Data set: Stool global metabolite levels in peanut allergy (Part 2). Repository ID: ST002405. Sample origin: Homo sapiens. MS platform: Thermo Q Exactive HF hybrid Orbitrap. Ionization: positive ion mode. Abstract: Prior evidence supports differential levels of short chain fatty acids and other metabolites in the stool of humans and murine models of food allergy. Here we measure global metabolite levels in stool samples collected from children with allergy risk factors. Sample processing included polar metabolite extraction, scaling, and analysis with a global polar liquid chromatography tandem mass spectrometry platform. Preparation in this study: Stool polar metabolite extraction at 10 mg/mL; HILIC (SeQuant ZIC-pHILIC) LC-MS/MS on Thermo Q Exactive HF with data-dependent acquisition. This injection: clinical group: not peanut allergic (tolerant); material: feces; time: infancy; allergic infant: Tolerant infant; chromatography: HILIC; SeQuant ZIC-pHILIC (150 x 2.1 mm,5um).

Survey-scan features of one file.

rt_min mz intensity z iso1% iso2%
4.33 132.102 3.1e5 - - -
4.33 218.159 3.0e5 - - -
4.33 164.093 2.7e5 - - -
4.33 318.192 2.0e5 - - -
4.33 348.037 1.9e5 - - -
4.33 194.065 1.8e5 - - -
4.33 128.108 1.7e5 - - -
4.33 204.123 1.6e5 - - -
4.33 137.060 1.5e5 - - -
4.33 232.117 1.2e5 - - -
4.33 161.081 1.2e5 - - -
4.33 225.110 1.2e5 - - -
4.33 156.103 1.2e5 - - -
4.33 201.160 1.1e5 - - -
4.33 96.225 1.0e5 - - -
4.35 372.148 3.6e5 - - -
4.35 144.983 3.1e5 - - -
4.35 96.045 1.9e5 - - -
4.35 230.149 1.5e5 - - -
4.35 181.060 1.5e5 - - -
4.35 235.108 1.0e5 - - -
4.35 330.225 9.8e4 - - -
4.35 201.123 8.4e4 - - -
4.38 372.152 3.0e5 - - -
4.38 237.124 2.4e5 - - -
4.38 167.086 1.8e5 - - -
4.38 116.053 1.4e5 - - -
4.38 199.108 1.3e5 - - -
4.38 288.191 1.3e5 - - -
4.38 101.060 1.1e5 - - -
4.38 128.954 1.1e5 - - -
4.38 243.133 9.8e4 - - -
4.38 301.164 9.1e4 - - -
4.38 133.098 8.5e4 - - -
4.40 164.071 2.8e5 - - -
4.40 171.150 1.7e5 - - -
4.40 134.082 1.5e5 - - -
4.40 173.129 1.2e5 - - -
4.40 170.093 1.0e5 - - -
4.40 199.107 9.7e4 - - -
4.40 239.110 9.4e4 - - -
4.40 179.092 8.9e4 - - -
4.40 400.143 8.9e4 - - -
4.40 207.113 8.5e4 - - -
4.42 129.066 4.0e5 - - -
4.42 213.099 1.5e5 - - -
4.42 247.107 1.5e5 - - -
4.42 230.151 1.2e5 - - -
4.42 100.096 8.4e4 - - -
4.42 400.147 8.4e4 - - -
4.44 194.104 5.0e5 - - -
4.44 236.095 3.0e5 1 15 -
4.44 86.061 2.2e5 - - -
4.44 203.128 1.9e5 - - -
4.44 251.138 1.5e5 - - -
4.44 184.098 1.3e5 - - -
4.44 132.085 1.2e5 - - -
4.44 214.052 1.1e5 - - -
4.44 318.204 1.0e5 - - -
4.44 243.135 8.9e4 - - -
4.46 150.055 3.6e5 - - -
4.46 183.081 3.0e5 - - -
4.46 152.071 2.3e5 - - -
4.46 181.061 2.2e5 - - -
4.46 196.097 1.4e5 - - -
4.46 146.064 1.3e5 - - -
4.46 204.069 1.2e5 - - -
4.46 277.106 1.0e5 - - -
4.46 111.056 9.7e4 - - -
4.46 249.074 9.1e4 - - -
4.46 216.124 9.0e4 - - -
4.46 191.111 8.8e4 - - -
4.46 184.117 8.8e4 - - -
4.46 200.092 8.5e4 - - -
4.46 213.123 8.3e4 - - -
4.49 135.102 5.5e5 - - -
4.49 72.082 2.1e5 - - -
4.49 221.101 1.8e5 - - -
4.49 116.054 8.9e4 - - -
4.51 238.107 4.5e5 1 21 -
4.51 141.103 2.1e5 - - -
4.51 130.087 1.8e5 - - -
4.51 209.081 8.6e4 - - -
4.51 288.193 8.4e4 - - -
4.51 128.071 8.2e4 - - -
4.53 161.081 1.0e5 - - -
4.55 159.113 3.9e5 - - -
4.55 244.117 3.3e5 - - -
4.55 194.065 2.1e5 - - -
4.55 104.053 1.6e5 - - -
4.55 204.124 1.4e5 - - -
4.55 216.142 1.3e5 - - -
4.55 172.108 1.2e5 - - -
4.55 243.085 1.2e5 - - -
4.55 193.098 1.1e5 - - -
4.55 164.071 1.0e5 - - -
4.55 203.103 9.9e4 - - -
4.55 200.092 8.8e4 - - -
4.55 220.154 8.5e4 - - -
4.57 203.092 3.8e5 - - -
4.57 221.103 1.5e5 - - -
4.57 185.118 1.2e5 - - -
4.57 139.018 8.7e4 - - -
4.62 211.120 8.6e4 - - -
4.62 218.159 8.5e4 - - -
4.64 167.071 2.2e5 - - -
4.64 261.124 1.3e5 - - -
4.64 235.912 8.6e4 - - -
4.66 150.059 4.1e5 - - -
4.66 174.059 2.1e5 - - -
4.66 168.066 1.3e5 - - -
4.66 130.967 1.1e5 - - -
4.66 203.103 9.2e4 - - -
4.66 204.087 8.6e4 - - -
4.68 193.073 4.4e5 - - -
4.68 244.118 4.1e5 1 10 -
4.68 123.056 2.7e5 - - -
4.68 72.082 2.5e5 - - -
4.68 252.124 2.1e5 - - -
4.68 203.128 1.6e5 - - -
4.68 193.098 1.5e5 - - -
4.68 188.129 1.4e5 - - -
4.68 191.054 1.4e5 - - -
4.68 513.303 1.4e5 - - -
4.68 233.916 1.3e5 - - -
4.68 233.914 1.2e5 - - -
4.68 235.914 1.1e5 - - -
4.68 229.085 1.1e5 - - -
4.68 191.092 1.1e5 - - -
4.68 261.146 1.0e5 - - -
4.68 198.073 1.0e5 - - -
4.68 202.144 8.3e4 - - -
4.68 146.064 8.1e4 - - -
4.70 123.056 2.5e5 - - -
4.70 251.135 1.6e5 - - -
4.70 204.142 1.3e5 - - -
4.72 116.071 5.5e5 - - -
4.72 128.071 1.2e5 - - -
4.72 236.123 1.1e5 - - -
4.74 167.071 2.2e5 - - -
4.74 104.054 1.1e5 - - -
4.74 318.171 1.0e5 - - -
4.74 186.077 8.7e4 - - -
4.74 225.111 8.6e4 - - -
4.77 86.097 4.2e5 - - -
4.77 167.107 1.5e5 - - -
4.77 513.297 1.5e5 1 30 -
4.77 318.168 1.0e5 - - -
4.78 172.097 5.5e5 1 9 -
4.78 142.087 4.9e5 - - -
4.78 203.129 1.9e5 - - -
4.78 228.094 1.8e5 - - -
4.78 188.092 1.3e5 - - -
4.78 156.066 1.2e5 - - -
4.78 199.108 1.0e5 - - -
4.78 209.082 9.5e4 - - -
4.78 226.119 9.1e4 - - -
4.78 225.110 8.5e4 - - -
4.81 198.074 1.6e5 - - -
4.81 98.061 1.5e5 - - -
4.81 511.287 9.3e4 - - -
4.81 220.155 8.2e4 - - -
4.83 97.040 1.6e5 - - -
4.83 193.098 1.1e5 - - -
4.86 120.066 2.4e5 - - -
4.88 161.100 5.6e5 - - -
4.88 114.055 2.5e5 - - -
4.90 228.086 1.4e5 - - -
4.90 250.130 1.3e5 - - -
4.90 96.045 1.0e5 - - -
4.90 189.076 9.9e4 - - -
4.90 511.282 9.9e4 - - -
4.90 164.067 9.1e4 - - -
4.90 191.111 8.5e4 - - -
4.92 155.070 2.4e5 - - -
4.92 225.120 1.6e5 - - -
4.92 173.081 1.4e5 - - -
4.92 182.079 1.2e5 - - -
4.92 419.118 9.9e4 - - -
4.95 234.077 2.6e5 - - -
4.95 86.061 1.8e5 - - -
4.95 171.014 1.3e5 - - -
4.95 255.135 1.2e5 - - -
4.95 217.118 1.1e5 - - -
4.95 188.128 1.1e5 - - -
4.95 227.174 1.0e5 - - -
4.95 166.050 1.0e5 - - -
4.95 220.097 9.4e4 - - -
4.95 414.158 9.3e4 - - -
4.95 443.322 8.8e4 - - -
4.95 137.060 8.4e4 - - -
4.97 126.055 5.4e5 - - -
4.97 204.143 4.3e5 1 11 -
4.97 204.123 2.1e5 - - -
4.97 161.092 2.0e5 - - -
4.97 177.066 1.7e5 - - -
4.97 261.122 1.5e5 - - -
4.97 236.184 1.5e5 - - -
4.97 210.076 1.4e5 - - -
4.97 211.133 1.3e5 - - -
4.97 200.092 1.2e5 - - -
4.97 217.155 1.1e5 - - -
4.97 287.092 9.3e4 - - -
4.97 419.114 9.3e4 - - -
4.97 209.048 9.1e4 - - -
4.97 180.066 8.3e4 - - -
4.97 170.093 8.2e4 - - -
4.99 302.148 2.9e5 1 14 -
4.99 153.031 2.8e5 - - -
4.99 156.066 1.8e5 - - -
4.99 194.093 1.5e5 - - -
4.99 185.092 9.8e4 - - -
5.03 281.150 3.6e5 - - -
5.03 154.063 3.2e5 - - -
5.03 138.055 2.8e5 - - -
5.03 124.040 2.6e5 - - -
5.03 170.082 2.2e5 - - -
5.03 163.133 2.0e5 - - -
5.03 234.076 2.0e5 - - -
5.03 250.127 1.9e5 - - -
5.03 232.155 1.9e5 - - -
5.03 255.132 1.8e5 - - -
5.03 211.134 1.7e5 - - -
5.03 204.087 1.5e5 - - -
5.03 145.098 1.2e5 - - -
5.03 156.077 1.0e5 - - -
5.03 278.158 1.0e5 - - -
5.03 101.060 1.0e5 - - -
5.03 152.071 9.3e4 - - -
5.03 511.286 8.7e4 - - -
5.03 137.060 8.6e4 - - -
5.05 238.108 5.0e5 - - -
5.05 302.151 2.5e5 - - -
5.05 228.087 1.6e5 - - -
5.05 304.188 1.5e5 - - -
5.08 153.033 1.7e5 - - -
5.08 265.110 1.0e5 - - -
5.08 214.091 1.0e5 - - -
5.08 196.064 9.5e4 - - -
5.08 177.095 8.3e4 - - -
5.10 153.032 3.1e5 - - -
5.10 225.122 1.9e5 - - -
5.10 247.102 1.9e5 - - -
5.10 171.102 1.1e5 - - -
5.10 414.162 9.5e4 - - -
5.10 157.098 8.7e4 - - -
5.10 173.081 8.5e4 - - -
5.12 216.143 5.1e5 1 7 -
5.12 421.133 4.8e5 - - -
5.12 317.086 1.5e5 - - -
5.12 105.037 1.4e5 - - -
5.14 235.120 2.0e5 - - -
5.14 74.097 1.9e5 - - -
5.14 204.124 1.4e5 - - -
5.14 168.077 1.4e5 - - -
5.14 126.067 1.0e5 - - -
5.14 170.045 9.6e4 - - -
5.14 101.060 8.4e4 - - -
5.16 156.077 1.2e5 - - -
5.18 148.097 3.9e5 - - -
5.18 416.178 3.7e5 1 19 -
5.18 312.130 2.8e5 1 16 -
5.18 506.276 2.2e5 - - -
5.18 247.100 1.8e5 - - -
5.18 304.185 1.7e5 - - -
5.18 170.045 1.2e5 - - -
5.18 182.031 8.7e4 - - -
5.18 84.081 8.7e4 - - -
5.20 421.130 5.0e5 - - -
5.20 234.134 3.7e5 1 14 -
5.20 281.148 3.5e5 1 16 -
5.20 227.176 1.3e5 - - -
5.20 217.119 1.3e5 - - -
5.20 178.053 1.2e5 - - -
5.20 217.108 9.5e4 - - -
5.20 240.145 9.1e4 - - -
5.20 222.075 8.9e4 - - -
5.20 229.118 8.9e4 - - -
5.20 191.092 8.9e4 - - -
5.22 140.082 2.5e5 - - -
5.22 317.083 1.7e5 - - -
5.22 381.137 1.0e5 - - -
5.22 183.102 8.5e4 - - -
5.24 146.981 2.8e5 - - -
5.24 272.123 2.4e5 1 18 -
5.24 152.129 2.3e5 - - -
5.24 506.281 2.3e5 1 24 -
5.24 126.067 2.0e5 - - -
5.24 150.078 1.7e5 - - -
5.24 214.091 1.3e5 - - -
5.24 255.144 1.2e5 - - -
5.26 86.097 4.8e5 - - -
5.26 263.140 4.6e5 - - -
5.26 263.103 3.8e5 - - -
5.26 124.015 3.1e5 - - -
5.26 130.087 2.3e5 - - -
5.26 202.144 1.4e5 - - -
5.26 255.146 1.2e5 - - -
5.26 182.082 9.6e4 - - -
5.26 270.156 8.4e4 - - -
5.28 312.127 2.7e5 - - -
5.28 140.082 2.5e5 - - -
5.28 267.135 1.3e5 - - -
5.28 236.184 1.3e5 - - -
5.28 171.102 1.2e5 - - -
5.28 179.070 1.2e5 - - -
5.28 245.100 9.7e4 - - -
5.28 240.143 8.4e4 - - -
5.31 298.114 3.9e5 1 11 -
5.31 416.174 3.8e5 1 13 -
5.31 227.122 3.5e5 1 19 40
5.31 234.152 2.7e5 - - -
5.31 272.125 2.7e5 1 16 -
5.31 225.122 2.2e5 - - -
5.31 171.150 1.7e5 - - -
5.31 210.077 1.6e5 - - -
5.31 189.076 1.5e5 - - -
5.31 252.108 1.4e5 - - -
5.31 270.153 1.3e5 - - -
5.31 303.067 1.1e5 - - -
5.31 184.097 1.0e5 - - -
5.31 206.102 9.7e4 - - -
5.31 263.075 9.4e4 - - -
5.31 180.160 9.1e4 - - -
5.31 246.170 8.8e4 - - -
5.31 422.133 8.2e4 - - -
5.33 186.076 5.6e5 - - -
5.33 298.112 4.1e5 1 10 -
5.33 263.102 3.6e5 - - -
5.33 124.014 3.6e5 - - -
5.33 442.314 3.5e5 1 33 -
5.33 90.056 3.5e5 - - -
5.33 124.064 3.4e5 - - -
5.33 204.087 3.0e5 - - -
5.33 132.102 2.8e5 - - -
5.33 213.099 2.6e5 - - -
5.33 183.102 1.1e5 - - -
5.33 252.110 1.1e5 - - -
5.33 232.117 1.0e5 - - -
5.33 422.137 8.9e4 - - -
5.33 394.136 8.8e4 - - -
5.33 105.043 8.3e4 - - -
5.35 234.134 4.2e5 - - -
5.35 204.143 2.5e5 - - -
5.35 147.085 1.7e5 - - -
5.35 172.097 1.5e5 - - -
5.35 281.180 1.1e5 - - -
5.35 152.059 9.3e4 - - -
5.37 188.129 1.9e5 - - -
5.37 217.107 1.3e5 - - -
5.37 364.267 1.3e5 - - -
5.37 179.071 8.2e4 - - -
5.39 204.087 2.7e5 - - -
5.39 224.058 1.8e5 - - -
5.39 225.122 1.7e5 - - -
5.39 326.209 1.4e5 - - -
5.39 218.071 1.1e5 - - -
5.39 117.055 1.0e5 - - -
5.39 236.149 9.4e4 - - -
5.39 190.144 8.8e4 - - -
5.41 216.142 2.9e5 - - -
5.41 318.099 1.6e5 - - -
5.41 303.070 1.3e5 - - -
5.41 215.111 1.3e5 - - -
5.41 158.028 1.2e5 - - -
5.41 298.130 1.1e5 - - -
5.41 294.143 9.6e4 - - -
5.41 201.113 8.2e4 - - -
5.41 220.137 8.2e4 - - -
5.41 189.076 8.2e4 - - -
5.43 234.134 3.3e5 - - -
5.43 180.088 3.2e5 - - -
5.43 442.318 3.0e5 1 27 -
5.43 247.128 2.7e5 - - -
5.43 318.095 2.3e5 - - -
5.43 70.066 1.9e5 - - -
5.43 212.112 1.8e5 - - -
5.43 148.097 1.2e5 - - -
5.43 364.271 1.1e5 - - -
5.43 276.109 9.9e4 - - -
5.43 207.102 9.4e4 - - -
5.45 124.064 5.8e5 - - -
5.45 326.206 1.5e5 - - -
5.45 229.119 1.5e5 - - -
5.45 202.144 1.4e5 - - -
5.45 394.132 1.2e5 - - -
5.45 99.045 1.0e5 - - -
5.45 369.223 1.0e5 - - -
5.45 102.056 9.8e4 - - -
5.45 667.168 9.0e4 - - -
5.47 159.066 2.7e5 - - -
5.47 212.114 1.8e5 - - -
5.47 126.046 1.6e5 - - -
5.47 190.051 1.4e5 - - -
5.47 124.053 1.2e5 - - -
5.47 124.025 1.1e5 - - -
5.47 178.079 1.1e5 - - -
5.47 123.990 1.0e5 - - -
5.47 124.369 9.7e4 - - -
5.47 215.112 8.4e4 - - -
